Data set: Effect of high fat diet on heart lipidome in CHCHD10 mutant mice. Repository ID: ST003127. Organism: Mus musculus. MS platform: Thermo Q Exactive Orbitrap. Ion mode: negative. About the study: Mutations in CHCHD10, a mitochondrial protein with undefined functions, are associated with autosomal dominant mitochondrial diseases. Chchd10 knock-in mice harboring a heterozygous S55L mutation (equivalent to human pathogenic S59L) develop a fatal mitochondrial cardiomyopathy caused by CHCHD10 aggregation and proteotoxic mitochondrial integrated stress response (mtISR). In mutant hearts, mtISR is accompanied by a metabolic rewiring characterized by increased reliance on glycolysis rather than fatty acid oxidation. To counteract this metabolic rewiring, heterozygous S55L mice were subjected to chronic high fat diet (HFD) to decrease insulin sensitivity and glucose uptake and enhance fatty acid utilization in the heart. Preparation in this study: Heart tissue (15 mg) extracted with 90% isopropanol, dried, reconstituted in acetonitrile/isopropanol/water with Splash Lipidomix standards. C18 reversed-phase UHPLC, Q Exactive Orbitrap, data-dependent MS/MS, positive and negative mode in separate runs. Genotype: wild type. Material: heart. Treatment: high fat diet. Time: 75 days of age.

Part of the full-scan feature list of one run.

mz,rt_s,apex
320.8869,7,9.3e4
231.9321,9,1.7e5
249.9787,9,1.3e5
235.9266,9,1.0e5
304.9148,65,9.3e4
628.0574,108,1.6e5
806.1342,108,1.0e5
587.0310,108,1.0e5
555.0879,109,7.3e4
664.1195,109,6.9e4
293.1766,109,6.9e4
297.1536,109,6.4e4
662.1028,109,6.2e4
314.0192,111,7.8e5
533.1063,111,6.5e5
333.0597,111,6.0e5
536.1151,111,5.9e5
560.0811,111,4.5e5
542.0705,111,3.7e5
445.0537,111,3.7e5
613.1410,111,3.3e5
716.0856,111,3.1e5
572.1156,111,3.1e5
405.0743,111,2.8e5
586.0971,111,2.7e5
325.0151,111,2.7e5
717.0673,111,2.4e5
239.0345,111,2.2e5
430.9926,111,2.1e5
611.1385,111,2.0e5
325.1850,111,1.9e5
280.0135,111,1.8e5
571.1305,111,1.6e5
595.1434,111,1.2e5
428.0272,111,1.2e5
662.1586,111,1.2e5
305.0289,111,1.1e5
553.1283,111,1.1e5
339.2005,111,1.0e5
618.0867,111,8.7e4
629.1359,111,7.8e4
1366.9811,111,7.7e4
1466.9756,111,7.5e4
539.1131,111,6.7e4
219.0150,111,6.0e4
1266.9878,111,6.0e4
362.0513,112,7.6e5
577.0596,112,5.4e5
323.0290,112,5.1e5
308.0992,112,4.0e5
324.0945,112,3.9e5
254.0344,112,3.3e5
300.0494,112,2.5e5
289.0334,112,2.5e5
300.0399,112,2.2e5
582.1917,112,2.1e5
633.2047,112,1.9e5
732.0569,112,1.9e5
369.0429,112,1.5e5
236.0236,112,1.4e5
322.0451,112,1.4e5
253.0503,112,1.4e5
733.0391,112,1.3e5
665.2157,112,1.2e5
738.0680,112,9.4e4
429.0651,112,8.9e4
230.1512,112,8.2e4
290.1727,112,8.1e4
466.9998,112,7.9e4
229.0120,113,7.5e5
325.1078,113,6.8e5
225.0995,113,5.1e5
259.0227,113,3.7e5
383.1149,113,2.8e5
252.0663,113,1.6e5
239.1152,113,1.1e5
274.1778,113,7.9e4
414.0439,114,7.4e5
430.0179,114,7.2e5
263.0976,114,5.8e5
452.9838,114,5.4e5
468.9578,114,3.4e5
498.0056,114,2.0e5
437.0099,114,2.0e5
536.9450,114,1.4e5
343.1251,114,1.4e5
296.9995,114,1.2e5
340.9890,114,1.2e5
482.0313,114,1.0e5
274.0575,114,8.0e4
1165.9915,114,6.6e4
571.0619,114,6.2e4
280.9087,115,3.5e5
419.9889,115,3.1e5
442.9550,115,2.6e5
264.9347,115,2.3e5
404.0145,115,2.2e5
344.0327,115,2.2e5
458.9292,115,1.9e5
404.9990,115,1.6e5
336.0262,115,1.5e5
206.1035,115,1.5e5
328.0591,115,1.4e5
420.9735,115,1.3e5
270.0624,115,1.1e5
307.1149,115,1.1e5
482.9732,115,9.2e4
229.0233,116,7.3e5
217.0355,116,4.0e5
359.9180,116,3.9e5
251.0322,116,3.5e5
349.8892,116,3.3e5
218.9946,116,3.2e5
329.0868,116,2.6e5
531.9930,116,2.5e5
365.8631,116,2.3e5
286.0607,116,2.0e5
282.0113,116,1.8e5
365.9728,116,1.8e5
376.0087,116,1.8e5
290.0110,116,1.7e5
365.9909,116,1.7e5
373.9722,116,1.5e5
377.0861,116,1.3e5
297.0109,116,1.3e5
591.8699,116,1.2e5
311.1088,116,1.1e5
315.0245,116,1.0e5
400.1036,116,1.0e5
352.1221,118,7.5e5
360.9108,118,6.3e5
344.9368,118,5.9e5
494.0374,118,5.9e5
314.0877,118,5.3e5
284.0415,118,4.4e5
283.1139,118,3.9e5
418.8696,118,3.9e5
366.9654,118,3.7e5
493.9310,118,3.7e5
493.0529,118,3.6e5
672.8768,118,3.6e5
529.9359,118,3.5e5
362.9079,118,3.5e5
522.8890,118,3.5e5
222.0985,118,3.4e5
203.9948,118,3.4e5
444.9819,118,3.3e5
325.1257,118,3.2e5
428.8981,118,3.2e5
476.0066,118,3.0e5
217.0298,118,2.9e5
515.9598,118,2.9e5
422.9536,118,2.8e5
350.9919,118,2.8e5
506.9147,118,2.5e5
375.8917,118,2.4e5
460.9559,118,2.4e5
381.9654,118,2.4e5
267.0062,118,2.3e5
346.9337,118,2.3e5
607.9529,118,2.3e5
279.0270,118,2.2e5
547.9667,118,2.2e5
528.9442,118,2.1e5
461.0844,118,2.1e5
343.9441,118,2.1e5
446.8697,118,2.1e5
434.9532,118,2.1e5
444.8725,118,2.0e5
530.0459,118,1.9e5
512.9694,118,1.8e5
415.0255,118,1.8e5
459.9820,118,1.8e5
412.9245,118,1.8e5
345.0467,118,1.5e5
688.8498,118,1.5e5
535.9085,118,1.4e5
315.0719,118,1.4e5
250.0205,118,1.4e5
512.0084,118,1.4e5
391.9944,118,1.3e5
306.0769,119,7.8e5
259.9824,119,7.8e5
411.9930,119,7.7e5
509.9044,119,7.3e5
215.0330,119,7.1e5
452.1381,119,6.2e5
258.0751,119,6.2e5
299.0878,119,6.1e5
293.0427,119,6.1e5
341.0061,119,6.0e5
743.9430,119,6.0e5
354.9657,119,5.9e5
438.9273,119,5.9e5
243.9663,119,5.5e5
517.9369,119,5.5e5
491.9337,119,5.4e5
581.0185,119,5.2e5
543.0162,119,5.2e5
513.9620,119,5.2e5
846.9754,119,5.1e5
361.0207,119,5.0e5
603.0010,119,5.0e5
358.0929,119,5.0e5
523.9916,119,4.8e5
406.9378,119,4.6e5
775.8908,119,4.5e5
565.0452,119,4.5e5
419.0213,119,4.3e5
454.9013,119,4.2e5
533.9110,119,4.2e5
670.8795,119,4.1e5
761.9130,119,4.1e5
330.9986,119,4.1e5
471.0036,119,4.1e5
424.0561,119,4.0e5
455.0298,119,4.0e5
737.9348,119,3.9e5
732.8781,119,3.9e5
635.0251,119,3.9e5
413.1430,119,3.8e5
346.9726,119,3.8e5
422.9115,119,3.7e5
690.0598,119,3.5e5
585.8824,119,3.5e5
451.0987,119,3.4e5
501.9624,119,3.4e5
706.0339,119,3.4e5
618.9757,119,3.2e5
376.9944,119,3.2e5
491.9805,119,3.2e5
686.8528,119,3.0e5
376.0203,119,3.0e5
503.9774,119,3.0e5
285.1129,119,3.0e5
396.0187,119,3.0e5
531.9521,119,2.9e5
539.9660,119,2.9e5
705.9861,119,2.8e5
884.9313,119,2.7e5
553.9337,119,2.6e5
403.0471,119,2.6e5
368.9628,119,2.5e5
466.1238,119,2.4e5
330.0705,119,2.4e5
462.0589,119,2.4e5
458.0011,119,2.4e5
390.9634,119,2.3e5
446.0846,119,2.3e5
777.8879,119,2.3e5
295.0009,119,2.3e5
765.9716,119,2.3e5
906.9132,119,2.2e5
672.9820,119,2.2e5
739.9319,119,2.2e5
587.0273,119,2.1e5
520.0609,119,2.0e5
382.1011,119,2.0e5
450.9278,119,2.0e5
477.0581,119,1.9e5
581.9938,119,1.9e5
900.9052,119,1.9e5
475.9575,119,1.9e5
434.9964,119,1.9e5
290.9720,119,1.9e5
634.0423,119,1.8e5
601.8991,119,1.7e5
468.1400,119,1.7e5
504.0872,119,1.7e5
868.9563,119,1.7e5
619.0511,119,1.5e5
456.8984,119,1.5e5
238.0722,119,1.5e5
381.9469,119,1.5e5
314.0969,119,8.7e4
593.0153,120,7.4e5
399.0999,120,7.3e5
436.0989,120,7.2e5
252.0550,120,7.1e5
543.0622,120,7.0e5
662.0231,120,6.7e5
505.1067,120,6.7e5
668.0779,120,6.7e5
577.0410,120,6.3e5
336.0915,120,6.2e5
699.9783,120,5.8e5
569.9083,120,5.7e5
721.9602,120,5.6e5
412.1590,120,5.0e5
325.0323,120,4.7e5
268.0707,120,4.5e5
624.0676,120,4.2e5
680.0740,120,4.1e5
684.0050,120,4.1e5
547.9258,120,4.1e5
498.0325,120,4.1e5
389.1318,120,4.0e5
652.1041,120,4.0e5
514.0056,120,4.0e5
282.0846,120,3.9e5
793.0923,120,3.8e5
509.9699,120,3.7e5
410.1277,120,3.6e5
280.0110,120,3.6e5
398.1433,120,3.3e5
354.0269,120,3.3e5
370.9396,120,3.2e5
862.9490,120,3.1e5
831.0471,120,3.1e5
718.0305,120,3.1e5
824.9932,120,3.0e5
636.1768,120,3.0e5
809.0202,120,2.7e5
511.1614,120,2.7e5
740.0119,120,2.7e5
385.1482,120,2.7e5
583.0960,120,2.6e5
345.0976,120,2.5e5
755.9857,120,2.5e5
527.0883,120,2.5e5
501.0480,120,2.5e5
599.0701,120,2.4e5
922.8867,120,2.3e5
646.0488,120,2.3e5
657.0074,120,2.3e5
291.9305,120,2.2e5
701.9765,120,2.2e5
403.0065,120,2.2e5
488.0031,120,2.2e5
642.1185,120,2.1e5
338.9916,120,2.0e5
661.0030,120,2.0e5
890.9843,120,1.8e5
674.1322,120,1.8e5
490.8988,120,1.8e5
924.8852,120,1.8e5
710.8960,120,1.7e5
225.0618,120,1.6e5
307.0735,120,1.5e5
295.9850,121,3.4e5
365.0505,121,3.4e5
420.1251,121,3.1e5
472.0147,121,2.7e5
221.9844,121,2.1e5
371.1321,121,1.9e5
493.9694,121,1.7e5
432.0880,121,1.6e5
283.0686,121,1.4e5
236.4782,121,1.4e5
275.0322,121,1.3e5
280.9948,121,9.2e4
266.0897,122,7.2e5
395.1323,122,4.6e5
289.0680,122,4.6e5
372.1052,122,3.5e5
535.1550,122,2.5e5
472.0730,122,2.0e5
431.0912,122,1.8e5
242.0779,122,1.7e5
265.9953,122,1.6e5
273.1459,122,1.6e5
573.1108,122,1.4e5
452.0831,122,1.4e5
228.0641,122,1.3e5
277.9745,122,1.1e5
226.9966,123,5.7e5
514.2846,123,5.0e5
265.0194,123,3.3e5
316.0345,123,3.1e5
298.0239,123,2.7e5
287.0019,123,2.5e5
228.9935,123,1.8e5
320.0623,123,1.5e5
291.0061,123,1.4e5
313.9971,123,8.0e4
282.0277,123,7.9e4
281.0516,125,5.1e5
248.0402,125,4.1e5
276.0409,125,3.0e5
208.9857,125,1.8e5
249.0618,125,1.3e5
239.0774,125,1.1e5
533.1061,125,8.4e4
248.9248,125,8.3e4
364.0670,125,7.4e4
343.1181,126,3.4e5
258.0500,126,3.0e5
395.0613,126,2.9e5
332.0967,126,2.4e5
273.0497,126,2.1e5
379.0877,126,1.5e5
408.0968,126,1.3e5
462.1738,126,1.0e5
246.0669,126,8.1e4
370.1370,126,6.8e4
445.0172,126,6.1e4
231.0319,127,6.2e5
236.0211,127,4.3e5
364.1073,127,4.3e5
277.0738,127,3.6e5
